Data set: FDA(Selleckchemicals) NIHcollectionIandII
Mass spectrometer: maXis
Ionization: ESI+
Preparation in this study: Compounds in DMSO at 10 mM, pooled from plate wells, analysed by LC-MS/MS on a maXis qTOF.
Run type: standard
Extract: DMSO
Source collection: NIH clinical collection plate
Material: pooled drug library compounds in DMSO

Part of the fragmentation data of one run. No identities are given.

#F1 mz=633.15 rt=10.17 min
633.42:5 633.15:100 633.07:3 631.48:5 631.44:5 630.57:4 630.46:3 599.37:3 598.42:3 566.90:4 558.87:3 501.00:2 498.91:5 490.30:3 430.91:10 376.13:4 363.94:6 362.92:17 353.92:3 342.02:3 306.90:3 294.94:5 273.17:3 226.95:17 226.93:3 176.96:3 158.97:7 120.01:4

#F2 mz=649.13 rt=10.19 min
649.12:100 648.97:9 647.44:30 647.19:7 646.39:7 645.62:10 614.87:6 584.16:8 487.76:10 447.31:8 430.90:6 363.25:10 362.92:6 337.74:8 317.93:9 250.85:9 243.96:8 242.93:8 237.16:15 226.95:6 193.08:9 158.96:8 128.96:9

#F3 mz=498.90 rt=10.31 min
497.32:15 496.83:7 496.32:23 496.27:6 480.87:7 476.39:5 466.33:8 464.24:6 456.84:5 431.91:5 430.91:18 388.86:6 362.97:9 362.93:27 294.94:11 292.23:6 227.96:5 226.95:100 218.64:8 174.93:7 159.97:5 158.96:11 145.29:6 90.97:6

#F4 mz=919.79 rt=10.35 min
789.99:32 737.16:26 719.86:20 678.96:25 651.86:23 634.87:23 610.91:24 567.89:30 558.81:28 463.89:25 456.53:30 437.19:24 433.95:26 430.92:22 378.90:23 362.92:23 339.04:27 242.92:26 226.95:100 158.96:30

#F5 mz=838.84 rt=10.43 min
838.54:8 821.66:9 770.85:15 703.88:6 703.82:10 702.86:31 638.86:8 636.87:18 634.88:10 567.89:6 566.90:22 499.93:10 498.89:14 435.17:8 431.92:6 430.91:17 393.03:8 371.17:8 362.92:17 296.87:9 294.93:8 234.91:11 226.95:100 223.40:10 175.13:9 158.96:19 107.96:10 90.97:6

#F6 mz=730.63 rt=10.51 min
730.60:7 727.49:11 703.86:6 701.44:6 692.61:7 456.84:10 395.30:7 394.30:34 393.87:7 393.37:7 393.30:100 390.25:9 388.85:6 387.91:8 362.93:6 336.72:8 278.20:7 270.97:7 242.39:6 239.73:6 226.96:15 208.51:6 203.65:7 184.88:7 120.99:6 120.81:6 115.97:6 90.98:7

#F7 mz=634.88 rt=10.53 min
635.14:7 634.88:5 632.94:8 631.42:7 566.89:20 498.91:15 431.92:6 430.91:37 362.93:24 294.94:12 292.93:11 265.76:10 264.15:8 263.12:9 243.94:8 237.39:9 231.93:8 226.95:100 221.41:7 165.05:10 158.97:31 103.60:8

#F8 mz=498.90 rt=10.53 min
497.32:8 497.27:7 496.80:9 496.30:6 495.57:8 430.92:17 428.96:6 397.22:8 382.31:9 362.93:8 358.26:7 294.94:6 226.95:100 190.69:9 158.96:8 121.01:7 91.98:7 90.98:8

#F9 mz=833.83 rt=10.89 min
833.52:5 770.87:9 768.96:7 702.87:14 634.86:11 632.89:6 566.89:24 542.92:9 468.87:6 466.21:5 430.92:13 382.31:6 362.93:4 352.91:5 344.87:5 320.87:6 294.94:5 288.91:6 285.90:6 252.86:5 227.95:6 226.95:100 218.92:6 158.97:6 110.24:6

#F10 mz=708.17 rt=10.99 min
708.17:100 706.48:8 705.48:13 704.82:8 704.46:9 699.70:8 695.04:8 618.68:10 614.43:9 583.87:7 559.13:8 514.89:8 441.13:8 432.92:8 430.91:7 420.88:8 366.90:9 362.93:12 310.92:9 294.95:8 243.95:9 239.93:9 228.96:9 227.95:8 226.95:37 177.05:9 174.93:8 158.96:7

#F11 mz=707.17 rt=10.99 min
707.50:1 707.46:1 707.17:100 705.47:3 704.89:1 689.78:1 665.10:2 570.87:2 566.89:2 557.03:2 556.85:1 505.33:1 504.25:2 499.93:2 437.91:1 431.92:5 430.91:4 421.67:2 363.92:2 362.93:4 312.30:2 311.70:2 310.93:2 251.12:1 242.95:2 226.95:4 196.77:1 158.97:1

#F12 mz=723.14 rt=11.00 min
723.46:8 723.15:100 721.49:7 721.46:20 720.50:5 719.95:6 719.51:6 708.84:6 686.64:7 686.45:6 603.88:6 602.20:5 591.87:5 583.89:5 544.82:7 515.89:8 469.92:6 464.90:5 457.33:5 447.90:5 440.93:6 398.22:6 383.21:5 363.93:5 294.93:5 230.92:6 226.95:25 61.23:6

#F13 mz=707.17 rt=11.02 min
707.36:2 707.17:100 706.99:3 706.94:2 705.48:3 702.32:3 689.30:2 666.20:4 641.87:2 634.87:2 569.58:3 568.90:2 541.54:2 498.90:4 455.94:3 434.94:2 432.92:3 431.92:7 430.91:4 381.25:2 362.93:6 243.95:2 227.95:3 226.95:14 218.94:2 216.93:2 204.36:2 158.97:2

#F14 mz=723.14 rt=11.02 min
723.14:100 721.46:15 719.49:10 684.19:7 659.59:6 658.18:8 597.71:7 566.90:6 540.35:7 535.33:8 516.90:7 498.92:10 489.10:7 458.87:6 457.98:7 451.29:8 447.90:12 442.33:7 362.92:7 336.93:7 317.90:7 271.98:7 270.97:8 261.92:7 242.92:8 226.95:15 201.95:7 200.95:9

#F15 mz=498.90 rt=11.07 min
497.38:5 496.82:9 496.48:7 496.31:5 478.87:5 475.40:5 467.29:4 466.78:5 455.12:6 450.20:6 434.88:5 430.92:11 430.17:6 362.93:16 295.94:5 294.93:13 243.96:5 235.14:4 230.92:4 227.95:8 226.95:100 213.03:4 176.48:4 159.97:7 158.96:23 153.01:5 90.98:4 68.14:5

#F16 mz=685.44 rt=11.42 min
685.80:5 685.51:4 685.43:100 685.36:4 681.53:5 671.50:5 634.86:5 620.47:4 459.47:4 430.92:3 388.35:4 311.31:5 226.99:5 226.95:7 200.96:5 174.12:5 158.96:5 78.51:5

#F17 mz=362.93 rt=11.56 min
363.25:11 363.18:4 361.20:4 361.13:4 322.88:5 294.94:4 293.14:5 291.97:5 265.16:4 259.03:5 248.91:5 234.19:4 229.01:5 228.96:6 227.96:4 227.16:4 226.95:100 176.97:5 159.97:10 158.96:43 149.19:5 132.99:5 129.42:5 126.68:4 91.81:4 90.99:5 67.29:5

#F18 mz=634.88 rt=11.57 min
635.20:5 631.52:4 631.39:4 628.95:5 613.51:5 566.89:10 502.88:4 498.90:7 492.85:5 432.94:5 431.92:9 430.91:52 377.90:7 364.92:4 363.93:7 362.92:49 312.33:5 294.94:13 265.15:5 263.13:4 227.96:8 226.95:100 216.93:6 202.44:5 187.09:6 158.96:35 96.78:4 90.98:5

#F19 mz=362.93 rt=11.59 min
363.29:4 363.24:9 363.18:12 361.24:8 361.20:5 361.17:5 298.12:4 274.18:5 259.03:5 250.12:5 228.95:4 227.95:7 226.95:100 197.70:5 191.04:4 161.02:4 159.97:5 158.96:87 158.10:4 137.29:4 90.99:6 88.02:4 66.16:5 64.01:6

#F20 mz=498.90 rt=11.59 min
499.12:5 497.27:4 496.82:5 496.57:3 496.32:10 495.58:9 475.41:5 430.91:4 363.94:11 362.93:20 295.95:4 294.94:8 227.96:15 226.95:100 203.36:5 186.11:4 159.97:6 158.96:9 84.28:6

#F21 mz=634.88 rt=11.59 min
634.88:6 634.49:7 633.25:6 632.41:5 632.16:6 572.02:6 566.90:8 542.20:6 525.12:6 520.93:7 498.90:24 431.91:9 430.92:81 420.87:7 362.92:63 301.11:8 295.95:6 294.93:6 280.23:7 242.92:7 227.95:6 226.95:100 158.96:50 158.82:6 156.95:7 100.90:8 91.50:7

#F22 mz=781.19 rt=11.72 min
781.19:100 779.52:6 718.50:5 709.38:5 643.10:5 634.88:10 627.13:5 575.11:6 573.85:6 566.87:6 515.89:6 506.88:5 472.90:6 460.97:7 446.89:6 430.91:9 362.92:7 354.91:5 350.58:6 319.05:7 310.85:5 275.16:6 243.94:5 242.93:5 228.96:6 226.95:18 216.91:6 87.66:7

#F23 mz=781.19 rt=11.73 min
781.46:3 781.19:100 779.51:5 778.59:2 778.04:2 760.38:3 718.15:3 712.05:2 695.36:2 666.57:3 566.88:4 545.88:2 505.87:3 469.34:3 467.31:2 442.92:3 430.91:8 389.17:3 374.10:2 373.09:2 362.93:3 243.48:3 238.95:2 227.95:3 226.95:13 216.93:3 158.96:8 90.99:3

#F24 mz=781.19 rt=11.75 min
781.19:100 781.04:3 779.51:7 778.55:3 770.83:3 761.29:3 754.28:3 634.87:5 578.85:3 575.87:3 540.93:3 430.91:5 377.11:3 375.09:2 362.92:6 302.92:3 286.90:3 271.04:3 270.98:3 265.96:3 242.93:5 235.14:4 227.06:3 226.95:14 214.14:3 158.96:3 132.99:6 106.95:3

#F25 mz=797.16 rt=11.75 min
797.25:6 797.16:100 795.53:4 794.54:6 770.57:6 760.82:7 758.56:6 706.83:6 694.83:7 665.57:9 650.87:8 596.84:7 587.53:7 524.81:5 498.88:5 489.25:8 430.91:6 362.92:15 246.81:9 243.95:8 226.95:32 158.96:20

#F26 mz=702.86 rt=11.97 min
699.81:5 699.73:6 698.57:5 669.96:6 669.45:5 634.89:7 567.88:9 566.89:21 509.89:5 499.92:5 498.90:15 496.95:6 431.92:6 430.92:100 403.61:5 364.24:5 362.93:52 301.22:5 295.95:5 294.94:5 229.02:5 227.95:14 226.95:93 223.09:5 179.10:5 158.97:47 141.93:5 116.06:7

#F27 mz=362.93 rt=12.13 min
363.25:4 363.13:6 363.10:6 361.37:4 361.29:6 361.22:4 345.14:6 295.12:6 277.32:8 249.11:6 228.96:6 227.96:6 226.95:100 209.44:7 176.97:7 168.01:7 159.97:6 158.96:88 125.94:6 90.97:6 65.64:6 55.53:6 49.03:5

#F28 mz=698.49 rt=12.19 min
698.59:9 698.49:34 696.59:9 696.46:7 695.15:8 694.99:6 665.44:7 634.87:13 594.88:8 566.89:35 561.10:7 526.87:7 526.35:9 498.91:14 497.39:9 431.91:7 430.91:68 422.88:7 362.92:30 353.02:8 311.29:7 294.94:8 227.96:7 226.95:100 216.92:7 158.96:24 147.97:8 134.07:7

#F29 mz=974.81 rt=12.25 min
974.82:37 941.33:10 940.82:11 909.84:9 906.83:9 885.84:8 876.31:10 840.84:10 840.67:8 839.83:11 838.83:57 833.82:10 770.84:26 704.86:9 703.86:11 702.86:10 634.88:18 626.86:9 566.88:20 499.91:8 498.90:35 430.91:100 362.93:60 294.94:18 269.97:9 227.95:13 226.95:67 158.96:18

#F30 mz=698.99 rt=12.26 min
699.23:7 698.99:11 698.64:4 696.96:4 696.64:9 695.58:4 664.44:4 653.00:5 651.84:4 634.87:9 624.84:5 566.88:23 498.90:17 431.92:5 430.92:39 426.03:4 425.00:4 362.92:18 362.82:4 360.32:5 354.02:4 294.94:7 293.20:6 269.58:5 226.95:100 197.36:5 158.96:13 79.62:4

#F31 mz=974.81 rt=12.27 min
974.82:26 954.34:10 940.83:35 907.83:13 907.34:9 906.83:29 876.28:9 868.83:9 840.84:11 839.83:13 838.84:57 770.85:16 702.86:21 634.88:9 568.89:14 567.89:11 566.89:28 500.90:10 498.90:16 430.91:100 423.24:11 422.91:12 362.93:76 352.91:9 296.99:10 294.95:23 226.95:82 158.96:15

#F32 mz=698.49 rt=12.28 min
698.49:13 694.61:4 663.39:5 647.78:7 635.86:4 634.88:7 624.84:4 566.89:26 563.45:5 562.94:5 505.34:5 499.04:7 498.90:21 487.23:5 472.01:7 434.86:5 430.91:60 363.93:4 362.93:9 343.90:7 323.04:5 302.72:5 294.94:5 283.03:5 270.97:10 226.95:100 226.40:5 158.96:14

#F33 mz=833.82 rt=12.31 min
833.52:11 829.55:7 770.85:25 765.51:15 707.95:7 702.87:28 634.87:17 566.89:43 499.91:8 498.91:10 490.85:7 488.86:8 430.91:20 422.88:7 420.88:11 368.86:8 362.92:21 359.22:7 347.00:9 341.54:8 307.47:9 284.93:7 266.50:10 226.95:100 216.92:11 166.79:10 158.96:26 64.27:9

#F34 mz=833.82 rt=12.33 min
804.11:8 800.06:8 770.86:13 702.86:40 634.88:11 566.88:29 564.43:8 558.02:8 535.36:7 498.90:16 431.95:9 430.91:22 422.87:8 362.93:32 354.90:7 352.91:9 318.93:9 303.15:7 294.94:7 292.22:9 243.94:9 242.93:7 235.11:8 226.95:100 218.92:17 159.97:7 158.97:24 117.83:7

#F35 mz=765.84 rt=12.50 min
765.50:15 763.50:7 702.87:8 699.53:5 692.83:8 634.87:8 624.82:5 599.85:6 566.89:8 498.90:13 490.87:5 488.88:5 474.90:6 446.89:5 430.91:12 422.87:5 362.92:10 317.00:5 298.92:7 294.94:16 228.99:8 226.95:100 218.93:7 216.93:11 174.95:7 158.96:18 135.01:8 90.98:5
